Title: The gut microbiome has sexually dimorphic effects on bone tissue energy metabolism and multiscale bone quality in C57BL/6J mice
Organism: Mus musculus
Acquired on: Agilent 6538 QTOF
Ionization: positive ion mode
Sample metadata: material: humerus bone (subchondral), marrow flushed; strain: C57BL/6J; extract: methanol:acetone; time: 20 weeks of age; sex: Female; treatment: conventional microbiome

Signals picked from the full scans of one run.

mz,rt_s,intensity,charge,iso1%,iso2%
204.148,412,4.1e3,-,-,-
115.960,412,3.7e3,-,-,-
195.924,413,4.8e3,-,-,-
113.961,413,4.5e3,-,-,-
245.013,414,6.6e3,-,-,-
648.273,414,5.2e3,-,-,-
137.962,416,6.1e3,-,-,-
582.285,417,6.8e3,-,-,-
1085.640,417,6.6e3,-,-,-
1019.688,420,9.7e3,-,-,-
316.021,421,8.7e3,-,-,-
603.292,421,8.0e3,-,-,-
116.069,425,8.8e3,-,-,-
598.263,427,1.0e4,-,-,-
237.987,428,7.5e3,-,-,-
656.462,429,9.6e3,-,-,-
626.342,429,9.2e3,-,-,-
589.314,429,8.3e3,-,-,-
252.954,429,7.9e3,-,-,-
146.064,436,1.0e4,-,-,-
560.341,436,9.2e3,-,-,-
164.925,436,6.7e3,-,-,-
120.964,436,5.3e3,-,-,-
124.163,436,3.9e3,-,-,-
102.053,436,2.5e3,-,-,-
134.891,437,8.1e3,-,-,-
137.962,437,6.2e3,-,-,-
113.939,437,3.9e3,-,-,-
230.092,437,3.7e3,-,-,-
127.028,437,2.8e3,-,-,-
101.962,439,7.6e3,-,-,-
135.923,439,5.3e3,-,-,-
124.229,439,2.2e3,-,-,-
124.210,439,1.8e3,-,-,-
648.352,440,5.6e3,2,73,-
550.253,440,5.2e3,-,-,-
123.135,440,3.8e3,-,-,-
188.876,440,3.0e3,-,-,-
526.378,442,3.5e3,-,-,-
154.899,442,2.9e3,-,-,-
